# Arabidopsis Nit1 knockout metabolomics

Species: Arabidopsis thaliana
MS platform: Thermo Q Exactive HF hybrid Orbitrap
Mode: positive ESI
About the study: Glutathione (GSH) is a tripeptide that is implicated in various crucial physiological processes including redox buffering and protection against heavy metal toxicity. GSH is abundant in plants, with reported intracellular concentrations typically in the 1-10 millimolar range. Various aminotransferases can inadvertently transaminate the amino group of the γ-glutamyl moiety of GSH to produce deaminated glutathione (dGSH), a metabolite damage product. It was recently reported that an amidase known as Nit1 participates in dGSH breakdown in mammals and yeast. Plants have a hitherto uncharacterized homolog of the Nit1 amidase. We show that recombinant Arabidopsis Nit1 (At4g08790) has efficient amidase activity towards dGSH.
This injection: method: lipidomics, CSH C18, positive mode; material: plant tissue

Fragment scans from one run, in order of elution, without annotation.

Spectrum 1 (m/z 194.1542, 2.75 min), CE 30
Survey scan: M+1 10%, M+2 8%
peak_mz|norm. int.
194.1540|9999
135.0439|356
129.0729|109
104.0707|281
98.0601|143

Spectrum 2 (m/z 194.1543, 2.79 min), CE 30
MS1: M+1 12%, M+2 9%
peak_mz|norm. int.
194.1541|9999
135.0443|403
129.0729|190
104.0707|417
98.0599|122

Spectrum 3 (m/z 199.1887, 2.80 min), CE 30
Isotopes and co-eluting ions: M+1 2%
peak_mz|norm. int.
199.1888|9999
100.0757|85
74.0966|157

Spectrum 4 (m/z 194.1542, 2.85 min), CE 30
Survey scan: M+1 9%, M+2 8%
peak_mz|norm. int.
194.1540|9999
135.0441|406
129.0729|107
104.0706|264
98.0602|117

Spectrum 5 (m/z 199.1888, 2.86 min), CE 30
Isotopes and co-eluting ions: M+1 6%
peak_mz|norm. int.
199.1888|9999
100.0757|96
74.0966|167

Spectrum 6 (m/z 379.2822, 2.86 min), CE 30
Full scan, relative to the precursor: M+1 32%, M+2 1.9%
peak_mz|norm. int.
379.2819|9999
219.0708|51

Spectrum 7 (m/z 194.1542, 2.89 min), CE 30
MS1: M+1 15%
peak_mz|norm. int.
194.1541|9999
135.0442|388
129.0731|103
104.0707|317
98.0600|127

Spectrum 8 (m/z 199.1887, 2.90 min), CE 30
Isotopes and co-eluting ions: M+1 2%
peak_mz|norm. int.
199.1888|9999
74.0967|152

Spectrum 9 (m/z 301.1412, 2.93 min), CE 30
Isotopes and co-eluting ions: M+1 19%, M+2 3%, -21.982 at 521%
peak_mz|norm. int.
301.1423|9999
106.0650|69

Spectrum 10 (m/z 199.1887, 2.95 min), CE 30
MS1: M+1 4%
peak_mz|norm. int.
199.1888|9999
100.0758|91
74.0965|170

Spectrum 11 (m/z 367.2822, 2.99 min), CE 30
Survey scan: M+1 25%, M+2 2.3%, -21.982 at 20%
peak_mz|norm. int.
367.2821|9999

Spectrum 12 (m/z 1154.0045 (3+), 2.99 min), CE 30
peak_mz|norm. int.
1480.3633|1455
1479.8643|2457
1479.3662|1456
1429.3420|1400
1385.8270|1289
1304.7976|1146
1304.2963|2456
1303.7961|1639
1231.2644|1011
1230.7709|2206
1230.2781|1551
1148.6554|978
1148.3267|1119
899.6071|1020
836.3874|1312
673.3239|1082
655.3121|1124
604.2997|2286
586.2905|956
503.2529|1673
486.2450|945
485.2429|5849
390.1694|4480
373.1621|1133
372.1588|9999
354.1483|2229
344.1622|1086
308.1607|1351
289.1216|2195
261.1269|1753
215.1394|1284
197.1285|936
187.1442|1045
176.0376|1322
120.0809|1808
86.0965|5400

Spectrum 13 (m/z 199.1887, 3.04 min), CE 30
peak_mz|norm. int.
199.1889|9999
100.0760|78
74.0966|164

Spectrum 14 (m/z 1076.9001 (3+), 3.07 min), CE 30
peak_mz|norm. int.
1074.6112|1235
1073.6089|1593
874.4966|1307
873.4940|2368
775.4140|1860
774.4088|3879
686.3235|1103
685.3228|2719
676.3599|1487
675.3582|4458
590.2483|1099
572.2375|1977
504.2189|984
503.2167|4780
490.2835|1103
489.2783|5449
432.2567|1860
405.1519|1887
404.1487|9999
377.1566|1232
376.1533|6528
358.1425|2098
332.1635|992
329.1609|1189
292.0670|961
291.0646|7485
276.1559|1321
273.0541|1255
258.1228|1011
201.1236|1853
176.0377|2829
159.0918|2138
132.1020|940
120.0809|1501
86.0965|7660
72.0809|1233

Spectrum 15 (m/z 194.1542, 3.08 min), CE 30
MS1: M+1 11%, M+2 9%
peak_mz|norm. int.
194.1541|9999
135.0442|312
129.0732|150
104.0708|383
98.0602|144

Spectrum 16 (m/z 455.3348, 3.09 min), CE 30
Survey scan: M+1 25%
peak_mz|norm. int.
455.4845|76
455.3345|9999

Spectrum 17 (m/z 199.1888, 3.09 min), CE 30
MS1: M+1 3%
peak_mz|norm. int.
199.1888|9999
100.0758|74
74.0964|163

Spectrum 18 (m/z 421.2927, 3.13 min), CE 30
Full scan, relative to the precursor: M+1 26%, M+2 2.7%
peak_mz|norm. int.
421.2924|9999
361.2702|76
339.2890|154
184.0735|62

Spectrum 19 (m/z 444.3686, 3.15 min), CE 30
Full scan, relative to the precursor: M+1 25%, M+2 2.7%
peak_mz|norm. int.
323.7028|2724
307.4693|3105
304.2032|3798
214.5704|9999
214.5466|6127
163.5872|2893
125.5161|2697
96.7154|2905
77.5572|2568
74.6534|2571
73.5247|2534

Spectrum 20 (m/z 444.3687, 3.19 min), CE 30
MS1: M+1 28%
peak_mz|norm. int.
360.2506|3056
342.2395|9999
304.2012|3042

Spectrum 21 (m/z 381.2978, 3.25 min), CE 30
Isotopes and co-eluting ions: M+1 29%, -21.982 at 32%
peak_mz|norm. int.
381.4136|70
381.3866|50
381.2976|9999
381.1832|58

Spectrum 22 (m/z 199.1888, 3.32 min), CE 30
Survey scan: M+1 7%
peak_mz|norm. int.
199.1889|9999
100.0758|68
83.0857|83
74.0966|155

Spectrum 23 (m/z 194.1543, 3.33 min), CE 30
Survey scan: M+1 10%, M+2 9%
peak_mz|norm. int.
194.1541|9999
135.0442|321
129.0736|131
104.0707|394
98.0604|143

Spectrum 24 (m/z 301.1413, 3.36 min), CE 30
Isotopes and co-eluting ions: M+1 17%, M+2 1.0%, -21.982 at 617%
peak_mz|norm. int.
301.1423|9999
213.7877|170

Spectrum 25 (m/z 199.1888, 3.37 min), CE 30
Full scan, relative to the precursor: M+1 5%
peak_mz|norm. int.
199.1889|9999
74.0966|148

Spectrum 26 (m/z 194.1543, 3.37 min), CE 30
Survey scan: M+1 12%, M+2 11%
peak_mz|norm. int.
194.1541|9999
135.0443|327
129.0729|136
104.0707|375
98.0599|100

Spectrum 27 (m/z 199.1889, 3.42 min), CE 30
peak_mz|norm. int.
199.1889|9999
74.0966|142

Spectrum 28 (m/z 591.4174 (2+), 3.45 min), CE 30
peak_mz|norm. int.
591.4175|9999
212.8303|146
147.8476|86

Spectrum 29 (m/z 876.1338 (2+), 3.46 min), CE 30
peak_mz|norm. int.
592.4206|3967
591.4178|9999

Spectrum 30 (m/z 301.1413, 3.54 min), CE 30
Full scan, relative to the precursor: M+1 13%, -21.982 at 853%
peak_mz|norm. int.
301.1425|9999
219.0636|62

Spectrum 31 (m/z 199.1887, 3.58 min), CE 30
peak_mz|norm. int.
199.1889|9999
74.0967|156

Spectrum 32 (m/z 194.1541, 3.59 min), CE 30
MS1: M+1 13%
peak_mz|norm. int.
194.1541|9999
135.0443|304
129.0732|221
104.0708|525
98.0601|148

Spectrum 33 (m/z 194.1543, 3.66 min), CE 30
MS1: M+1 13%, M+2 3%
peak_mz|norm. int.
194.1541|9999
135.0442|319
129.0729|169
104.0706|447
98.0604|128

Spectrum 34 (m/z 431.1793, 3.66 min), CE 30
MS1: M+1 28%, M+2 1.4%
peak_mz|norm. int.
431.1788|9999
416.1560|139
415.1468|118
184.0735|373

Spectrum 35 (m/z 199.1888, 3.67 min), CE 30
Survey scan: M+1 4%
peak_mz|norm. int.
199.1889|9999
100.0758|81
74.0965|164

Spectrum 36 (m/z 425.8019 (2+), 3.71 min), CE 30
peak_mz|norm. int.
667.5305|928
425.8015|783
387.2896|999
331.2637|897
184.0735|9999
125.0000|412
86.0965|895

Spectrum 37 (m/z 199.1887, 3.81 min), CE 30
peak_mz|norm. int.
199.1888|9999
100.0757|81
74.0966|159

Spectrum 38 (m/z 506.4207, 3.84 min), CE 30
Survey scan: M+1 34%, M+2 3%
peak_mz|norm. int.
88.1122|9999

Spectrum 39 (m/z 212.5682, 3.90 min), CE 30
peak_mz|norm. int.
171.1168|1782
141.0006|9999
95.0494|2641

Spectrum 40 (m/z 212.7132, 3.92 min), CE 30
peak_mz|norm. int.
169.1055|8549
166.7146|9433
136.7692|9398
133.3566|8315
131.4730|8090
131.3212|7475
102.2369|9999
